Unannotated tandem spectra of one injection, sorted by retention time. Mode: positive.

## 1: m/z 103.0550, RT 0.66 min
103.054 (999); 88.025 (49); 84.961 (49); 77.026 (47)

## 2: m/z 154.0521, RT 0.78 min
154.051 (999); 122.031 (128); 113.962 (128); 108.959 (96)

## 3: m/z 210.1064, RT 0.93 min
195.128 (106); 193.104 (57); 191.093 (174); 191.052 (99); 186.937 (49); 164.099 (148); 163.152 (52); 163.099 (999); 147.067 (78); 133.084 (145); 121.052 (125); 107.053 (73); 103.074 (67); 103.040 (584); 97.990 (70); 90.062 (65); 89.063 (179); 87.047 (117)

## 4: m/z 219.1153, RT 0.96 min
219.112 (999); 217.102 (714); 202.105 (642); 193.067 (300); 178.950 (400); 143.047 (471); 124.075 (942); 108.990 (286); 90.061 (728)

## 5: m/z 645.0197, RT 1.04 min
645.019 (999); 625.038 (314); 605.660 (426); 546.210 (202); 531.830 (180); 522.951 (359); 501.992 (280); 497.013 (314); 449.215 (516); 368.957 (213); 357.860 (180); 343.799 (336); 326.898 (370); 248.945 (449); 225.087 (370)

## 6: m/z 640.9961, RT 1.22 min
626.734 (375); 622.026 (624); 602.030 (874); 600.970 (458); 573.059 (603); 565.005 (395); 564.658 (603); 555.133 (500); 538.898 (437); 511.537 (666); 451.076 (812); 427.045 (395); 399.922 (562); 393.866 (728); 300.855 (999); 278.969 (437); 244.241 (978); 221.993 (479)

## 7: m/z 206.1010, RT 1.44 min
189.074 (66); 188.071 (999); 181.952 (59); 176.994 (50); 170.058 (56); 159.090 (72); 149.133 (43); 146.059 (586); 144.080 (99); 132.083 (43); 130.066 (46); 125.018 (63); 118.067 (181)

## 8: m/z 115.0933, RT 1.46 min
91.955 (348); 90.950 (394); 79.057 (999)

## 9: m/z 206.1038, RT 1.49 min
206.100 (97); 188.073 (999); 170.060 (59); 160.075 (81); 159.090 (155); 146.062 (408); 144.077 (50); 143.075 (150); 132.080 (55); 118.067 (111)

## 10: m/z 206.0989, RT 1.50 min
189.074 (114); 188.071 (999); 159.092 (79); 146.061 (365); 144.083 (116); 142.069 (55); 132.078 (57); 118.066 (79)

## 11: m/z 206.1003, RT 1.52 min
189.072 (98); 188.072 (999); 159.090 (69); 146.061 (471); 144.084 (86); 143.074 (43); 132.081 (102); 118.068 (120)

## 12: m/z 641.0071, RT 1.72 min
641.003 (999); 622.040 (375); 621.938 (291); 602.027 (805); 593.444 (305); 579.754 (361); 577.784 (333); 562.980 (458); 553.799 (444); 541.888 (319); 537.244 (458); 485.199 (347); 458.732 (305); 423.838 (444); 370.882 (319); 222.809 (444); 177.904 (416); 135.003 (361)

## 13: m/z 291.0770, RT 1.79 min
291.079 (641); 289.174 (55); 289.092 (999); 283.957 (51); 275.930 (71); 268.091 (71); 265.111 (53); 251.079 (60); 248.098 (69); 247.045 (67); 232.088 (51); 221.068 (51); 201.043 (64); 177.042 (146); 170.962 (58); 167.022 (67); 116.019 (51); 115.007 (78)

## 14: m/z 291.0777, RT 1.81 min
289.091 (999); 285.741 (62); 255.161 (51); 251.084 (42); 250.931 (43); 241.038 (47); 231.084 (140); 228.035 (45); 221.072 (59); 207.046 (57); 181.038 (54); 177.052 (53); 149.898 (51); 122.838 (49); 115.009 (82); 82.947 (42)

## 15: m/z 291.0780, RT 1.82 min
289.091 (999); 265.102 (51); 247.092 (42); 231.084 (51); 177.044 (43)

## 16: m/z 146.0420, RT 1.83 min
135.051 (596); 135.008 (327); 133.035 (999); 126.049 (999); 120.028 (730); 115.011 (653); 114.971 (500); 104.984 (423); 86.099 (403); 84.959 (903); 84.080 (538)

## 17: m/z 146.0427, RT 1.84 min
146.042 (999); 142.039 (148); 139.969 (138); 134.042 (162); 134.013 (157); 133.980 (153); 133.034 (409); 126.046 (674); 123.024 (103); 122.024 (241); 115.005 (172); 104.009 (103); 101.988 (143)

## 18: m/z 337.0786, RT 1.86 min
335.194 (67); 310.080 (56); 309.088 (57); 292.078 (98); 291.076 (999); 279.117 (54); 265.096 (143); 251.083 (82); 249.113 (56); 221.065 (180); 207.057 (98); 204.937 (63); 203.062 (124); 195.053 (258); 177.047 (119); 166.088 (65); 151.027 (95); 115.008 (56)

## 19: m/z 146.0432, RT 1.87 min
146.040 (999); 135.049 (185); 133.035 (87); 132.038 (121); 131.959 (71); 126.045 (390); 122.021 (141); 119.039 (81); 119.004 (124); 100.995 (124); 84.958 (108); 84.081 (77)

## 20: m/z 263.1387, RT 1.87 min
261.132 (999); 200.021 (50)

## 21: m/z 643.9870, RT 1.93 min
622.020 (583); 602.027 (999); 582.959 (500); 582.082 (624); 537.866 (708); 487.136 (520); 481.918 (645); 481.253 (624); 438.786 (458); 423.098 (687); 399.100 (500); 289.787 (479); 288.929 (541); 287.044 (915); 278.044 (458); 221.162 (520); 166.021 (520); 159.128 (687)

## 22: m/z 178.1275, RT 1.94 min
157.985 (757); 150.019 (636); 119.047 (999); 118.923 (969); 112.927 (606); 84.082 (545)

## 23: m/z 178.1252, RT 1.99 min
178.122 (999); 158.950 (72); 154.945 (62); 151.049 (76); 149.013 (92); 147.963 (59); 137.967 (85); 132.973 (112); 132.007 (85); 120.965 (69); 119.049 (62)

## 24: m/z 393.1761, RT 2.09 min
393.173 (999); 391.201 (55); 381.886 (76); 361.010 (71); 357.226 (55); 352.999 (69); 348.987 (61); 332.956 (48); 331.082 (55); 323.001 (73); 309.171 (65); 302.997 (59); 271.936 (52); 261.135 (128); 227.203 (90); 152.971 (50); 141.096 (73); 97.065 (55)

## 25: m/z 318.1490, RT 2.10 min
318.152 (999); 316.209 (179); 316.138 (125); 316.071 (94); 295.880 (73); 269.150 (85); 258.127 (118); 257.244 (79); 255.137 (70); 242.086 (67); 218.940 (125); 190.975 (115); 172.116 (73); 168.055 (67); 133.082 (79); 131.093 (146); 119.015 (76); 106.980 (79)

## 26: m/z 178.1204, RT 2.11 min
173.035 (545); 155.977 (567); 154.941 (726); 152.966 (636); 150.024 (545); 143.088 (999); 130.966 (431); 119.049 (795); 117.937 (477); 91.055 (477); 86.981 (795)

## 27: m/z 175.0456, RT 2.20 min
175.046 (999); 170.047 (20); 164.035 (25); 161.063 (22); 157.095 (26); 155.048 (234); 151.038 (30); 150.993 (43); 146.969 (20); 146.041 (137); 121.019 (14); 113.036 (21); 92.950 (42); 92.899 (19); 89.945 (28)

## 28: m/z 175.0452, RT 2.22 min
175.045 (999); 173.082 (29); 155.048 (355); 155.005 (20); 149.942 (26); 147.084 (34); 146.046 (66); 145.017 (19); 143.004 (24); 137.014 (21); 134.023 (30); 133.928 (37); 133.077 (27); 133.033 (38); 126.045 (62); 122.021 (20); 115.000 (20); 114.098 (32)

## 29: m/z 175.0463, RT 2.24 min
175.048 (999); 163.021 (168); 155.048 (808); 154.041 (86); 147.094 (96); 146.045 (165); 133.036 (145); 129.067 (96); 125.005 (86); 120.027 (122); 117.042 (218); 115.006 (76); 87.042 (53); 77.003 (56)

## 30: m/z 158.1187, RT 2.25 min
158.118 (999); 152.978 (31); 148.017 (27); 147.047 (36); 146.070 (35); 142.988 (32); 139.114 (34); 130.012 (60); 128.952 (25); 125.004 (212); 115.967 (24); 114.971 (27); 106.992 (137); 98.975 (39); 97.099 (30); 97.066 (69); 97.008 (37)

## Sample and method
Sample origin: Homo sapiens
MS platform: maXis
Study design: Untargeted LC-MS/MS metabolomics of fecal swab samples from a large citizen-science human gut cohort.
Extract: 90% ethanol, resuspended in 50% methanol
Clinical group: unhealthy (not otherwise specified)
Material: feces
Project: AmericanGut3K dataset
Tags: Fecal
MassIVE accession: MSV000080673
